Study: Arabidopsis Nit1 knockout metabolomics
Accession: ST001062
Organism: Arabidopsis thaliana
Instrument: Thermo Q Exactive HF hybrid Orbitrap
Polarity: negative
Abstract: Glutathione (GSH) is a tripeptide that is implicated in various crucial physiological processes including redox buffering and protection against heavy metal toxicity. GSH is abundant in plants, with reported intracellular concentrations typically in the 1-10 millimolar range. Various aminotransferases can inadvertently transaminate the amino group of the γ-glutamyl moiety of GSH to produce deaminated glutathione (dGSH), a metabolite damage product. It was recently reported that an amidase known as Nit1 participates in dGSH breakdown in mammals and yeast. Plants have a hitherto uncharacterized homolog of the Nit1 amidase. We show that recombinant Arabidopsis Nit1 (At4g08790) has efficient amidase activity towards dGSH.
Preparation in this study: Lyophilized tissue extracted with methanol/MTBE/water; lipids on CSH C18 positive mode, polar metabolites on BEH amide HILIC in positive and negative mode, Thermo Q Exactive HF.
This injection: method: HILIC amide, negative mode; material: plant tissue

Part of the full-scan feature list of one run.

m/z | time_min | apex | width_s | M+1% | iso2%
385.115 | 3.34 | 1.1e6 | 3 | - | -
408.042 | 3.34 | 8.4e5 | 3 | - | -
334.011 | 3.34 | 6.8e5 | 4 | - | -
112.030 | 3.34 | 3.7e5 | 2 | - | -
450.115 | 3.35 | 2.5e6 | 10 | 14 | -
240.902 | 3.35 | 2.1e6 | 10 | - | -
345.047 | 3.35 | 1.0e6 | 6 | - | -
61.579 | 3.36 | 8.5e5 | 5 | - | -
62.399 | 3.36 | 6.9e5 | 12 | - | -
448.091 | 3.37 | 4.0e5 | 7 | - | -
212.075 | 3.37 | 1.1e6 | 4 | - | -
62.561 | 3.40 | 3.3e5 | 5 | - | -
451.071 | 3.40 | 1.1e6 | 3 | - | -
416.084 | 3.41 | 2.7e6 | 8 | - | -
112.027 | 3.41 | 7.1e5 | 3 | - | -
112.030 | 3.41 | 3.8e5 | 3 | - | -
62.588 | 3.42 | 2.2e6 | 8 | - | -
223.036 | 3.42 | 7.2e5 | 3 | - | -
61.590 | 3.43 | 3.5e5 | 7 | - | -
241.911 | 3.44 | 3.6e6 | 6 | - | -
304.244 | 3.44 | 4.6e5 | 3 | - | -
149.912 | 3.45 | 3.6e5 | 7 | - | -
193.910 | 3.45 | 2.7e5 | 2 | - | -
61.395 | 3.46 | 2.2e6 | 8 | - | -
245.895 | 3.47 | 3.6e6 | 24 | - | -
124.983 | 3.47 | 3.3e6 | 40 | - | -
213.916 | 3.47 | 2.0e6 | 7 | - | -
103.919 | 3.47 | 1.6e6 | 6 | - | -
186.905 | 3.47 | 1.2e6 | 3 | - | -
116.927 | 3.47 | 9.5e5 | 5 | - | -
162.913 | 3.47 | 8.3e5 | 3 | - | -
115.920 | 3.47 | 6.7e5 | 3 | - | -
303.887 | 3.47 | 1.3e6 | 6 | - | -
197.906 | 3.47 | 1.0e6 | 4 | - | -
425.069 | 3.47 | 6.8e5 | 6 | - | -
241.892 | 3.47 | 4.3e5 | 7 | - | -
188.903 | 3.47 | 3.3e5 | 5 | - | -
247.947 | 3.48 | 3.6e6 | 69 | - | -
62.588 | 3.49 | 2.1e6 | 2 | - | -
61.396 | 3.49 | 9.6e5 | 3 | - | -
